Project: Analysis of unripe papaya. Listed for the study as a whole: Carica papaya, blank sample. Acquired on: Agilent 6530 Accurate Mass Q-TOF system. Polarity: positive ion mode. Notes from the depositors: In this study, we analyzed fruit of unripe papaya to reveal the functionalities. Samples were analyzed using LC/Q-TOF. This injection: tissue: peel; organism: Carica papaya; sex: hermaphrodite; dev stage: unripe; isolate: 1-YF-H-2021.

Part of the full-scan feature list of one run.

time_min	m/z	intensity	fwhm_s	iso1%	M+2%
34.01	408.312	1.4e3	3	-	-
34.02	102.089	1.3e3	5	-	-
34.02	368.425	1.6e3	7	-	-
34.02	526.431	1.2e3	10	-	-
34.03	289.238	1.9e3	6	-	-
34.04	329.160	2.1e3	5	-	-
34.04	228.194	1.8e3	1	-	-
34.04	482.407	1.4e3	9	-	-
34.04	391.286	1.3e3	2	-	-
34.05	337.313	2.7e3	7	-	-
34.07	341.267	1.8e3	5	-	-
34.07	320.290	1.4e3	4	-	-
34.08	408.317	1.5e3	3	-	-
34.08	284.330	1.8e3	27	-	-
34.08	98.061	1.4e3	12	-	-
34.09	279.158	1.3e3	2	-	-
34.09	304.294	1.7e3	9	-	-
34.10	246.240	1.5e3	4	-	-
34.11	427.376	1.8e3	25	-	-
34.12	276.261	1.3e3	4	-	-
34.12	694.140	1.9e3	18	-	-
34.13	136.021	1.2e3	19	-	-
34.14	300.288	3.0e3	7	26	-
34.14	404.242	1.2e3	2	-	-
34.14	304.249	2.5e3	7	-	-
34.14	352.306	2.2e3	36	-	-
34.14	297.240	1.6e3	8	-	-
34.15	287.221	2.5e3	6	-	-
34.15	185.097	1.9e3	4	-	-
34.15	820.499	1.3e3	14	-	-
34.17	391.282	1.8e3	2	-	-
34.18	185.094	2.5e3	14	-	-
34.18	228.195	1.9e3	5	-	-
34.18	102.084	1.2e3	2	-	-
34.18	408.312	1.6e3	7	-	-
34.18	394.349	1.2e3	5	-	-
34.19	246.240	1.2e3	1	-	-
34.19	149.024	1.3e3	4	-	-
34.20	427.376	1.7e3	16	-	-
34.21	102.087	1.6e3	12	-	-
34.21	308.275	1.4e3	2	-	-
34.21	157.062	1.2e3	2	-	-
34.22	572.433	2.2e3	2	-	-
34.23	163.128	1.3e3	2	-	-
34.23	440.358	2.9e3	32	-	-
34.23	158.153	1.7e3	54	-	-
34.23	284.330	1.6e3	9	-	-
34.23	308.278	1.4e3	21	-	-
34.24	199.169	1.6e3	11	-	-
34.25	391.283	1.6e3	21	-	-
34.25	427.379	1.4e3	2	-	-
34.27	468.388	1.8e3	25	-	-
34.27	394.351	1.4e3	3	-	-
34.30	228.198	1.8e3	2	-	-
34.30	425.213	1.3e3	3	-	-
34.30	441.356	1.2e3	11	-	-
34.30	337.143	2.9e3	7	-	-
34.30	408.312	1.5e3	8	-	-
34.30	172.115	1.2e3	3	-	-
34.31	158.963	1.3e3	12	-	-
34.32	391.285	1.6e3	11	-	-
34.32	279.160	1.5e3	17	-	-
34.32	694.136	1.4e3	2	-	-
34.32	149.023	1.2e3	12	-	-
34.32	660.496	1.2e3	2	-	-
34.33	335.279	1.3e3	15	-	-
34.33	102.088	1.2e3	4	-	-
34.33	368.424	2.8e3	14	-	-
34.33	193.143	1.4e3	27	-	-
34.34	425.215	1.4e3	8	-	-
34.34	319.281	1.4e3	1	-	-
34.34	388.393	1.7e3	5	-	-
34.34	284.328	1.4e3	2	-	-
34.35	230.247	2.5e3	95	-	-
34.36	60.045	2.6e3	122	-	-
34.36	424.361	2.0e3	4	-	-
34.37	394.349	1.3e3	15	-	-
34.38	748.037	1.6e3	21	-	-
34.38	512.417	1.3e3	2	-	-
34.38	319.283	1.7e3	5	-	-
34.39	275.263	1.3e3	1	-	-
34.40	304.300	1.4e3	3	-	-
34.40	226.179	1.3e3	9	-	-
34.41	275.260	1.7e3	6	-	-
34.43	163.128	1.5e3	6	-	-
34.43	660.490	1.3e3	67	-	-
34.43	284.330	1.3e3	3	-	-
34.43	157.061	1.2e3	2	-	-
34.43	438.377	1.4e3	11	-	-
34.44	185.093	2.2e3	5	-	-
34.44	193.147	1.2e3	3	-	-
34.44	218.211	1.7e3	20	-	-
34.45	427.376	1.9e3	10	31	-
34.46	408.311	1.8e3	3	-	-
34.46	482.408	1.3e3	12	-	-
34.47	924.015	2.2e3	21	-	-
34.47	185.097	1.5e3	1	-	-
34.48	102.087	1.4e3	12	-	-
34.48	335.279	1.3e3	13	-	-
34.48	274.273	1.6e3	21	-	-
34.48	308.279	1.5e3	15	-	-
34.48	163.131	1.4e3	8	-	-
34.48	425.215	1.4e3	4	-	-
34.49	98.061	2.1e3	70	-	-
34.49	352.305	2.2e3	24	-	-
34.49	694.141	1.8e3	21	48	-
34.50	284.328	1.6e3	3	-	-
34.50	424.363	2.2e3	3	40	-
34.51	185.094	2.3e3	7	-	-
34.52	319.285	1.5e3	10	-	-
34.53	463.129	1.3e3	3	-	-
34.53	275.262	1.2e3	2	-	-
34.53	284.333	1.4e3	2	-	-
34.53	371.101	1.3e3	4	-	-
34.54	228.198	1.5e3	6	-	-
34.55	391.287	1.7e3	4	-	-
34.56	284.330	1.4e3	10	-	-
34.57	279.159	1.4e3	39	-	-
34.58	382.438	1.4e3	8	-	-
34.58	149.023	1.3e3	12	-	-
34.59	163.130	1.6e3	7	-	-
34.59	468.387	1.7e3	28	-	-
34.60	408.312	1.6e3	7	-	-
34.61	274.273	1.7e3	10	-	-
34.61	130.159	3.0e3	188	-	-
34.61	748.038	1.7e3	21	-	-
34.62	279.229	1.3e3	5	-	-
34.62	352.305	2.4e3	2	-	-
34.62	158.962	1.2e3	3	-	-
34.63	924.014	2.2e3	21	-	-
34.63	228.195	1.7e3	4	-	-
34.66	304.300	1.3e3	5	-	-
34.67	352.307	2.4e3	57	-	-
34.67	660.490	1.2e3	19	-	-
34.68	424.363	1.8e3	2	-	-
34.70	185.095	2.2e3	10	-	-
34.70	102.085	1.4e3	9	-	-
34.71	163.129	1.7e3	4	-	-
34.72	335.277	1.3e3	4	-	-
34.72	279.158	1.4e3	2	-	-
34.73	427.377	1.8e3	10	-	-
34.75	291.250	1.3e3	6	-	-
34.75	193.143	1.3e3	8	-	-
34.75	441.358	1.3e3	3	-	-
34.76	228.198	1.7e3	7	-	-
34.76	114.091	1.6e3	16	-	-
34.77	308.278	1.3e3	6	-	-
34.78	163.130	1.5e3	18	-	-
34.79	440.357	2.9e3	21	-	-
34.79	336.309	1.7e3	40	-	-
34.79	312.363	1.5e3	2	-	-
34.80	336.305	1.2e3	2	-	-
34.80	158.963	1.2e3	7	-	-
34.80	246.243	1.2e3	4	-	-
34.81	408.310	1.8e3	7	-	-
34.81	149.025	1.4e3	6	-	-
34.81	391.288	1.4e3	2	-	-
34.83	284.328	1.3e3	13	-	-
34.83	496.416	1.3e3	7	-	-
34.83	304.298	1.2e3	3	-	-
34.83	115.080	1.2e3	4	-	-
34.83	482.396	1.3e3	4	-	-
34.84	528.410	2.8e3	231	-	-
34.85	424.359	1.7e3	11	-	-
34.85	274.273	2.0e3	10	-	-
34.85	193.142	1.4e3	2	-	-
34.86	660.489	1.5e3	18	-	-
34.87	415.320	2.3e3	8	40	-
34.87	434.334	2.2e3	9	-	-
34.87	489.298	1.2e3	6	-	-
34.88	482.405	1.5e3	6	-	-
34.89	924.016	2.1e3	17	-	-
34.89	261.111	1.9e3	3	-	-
34.89	218.209	1.5e3	5	-	-
34.90	408.316	1.3e3	1	-	-
34.90	694.140	2.0e3	21	-	-
34.90	496.416	1.5e3	7	-	-
34.92	185.093	2.4e3	10	-	-
34.92	408.309	1.7e3	3	-	-
34.92	158.081	1.9e3	16	-	-
34.94	185.097	1.4e3	2	-	-
34.94	228.199	1.8e3	2	-	-
34.94	102.087	1.3e3	2	-	-
34.95	408.314	1.6e3	2	-	-
34.96	420.321	1.4e3	17	-	-
34.96	193.142	1.2e3	5	-	-
34.97	438.376	1.5e3	15	-	-
34.98	391.284	1.9e3	42	-	-
35.00	246.241	1.3e3	11	-	-
35.00	394.351	1.2e3	6	-	-
35.02	424.360	1.7e3	6	-	-
35.02	748.038	1.6e3	18	-	-
35.03	350.324	1.5e3	7	-	-
35.04	468.388	1.8e3	45	-	-
35.04	228.197	1.9e3	14	-	-
35.05	420.317	1.3e3	2	-	-
35.05	226.181	1.2e3	3	-	-
35.05	308.278	1.5e3	18	-	-
35.05	239.129	2.8e3	4	-	-
35.05	427.377	2.0e3	30	-	-
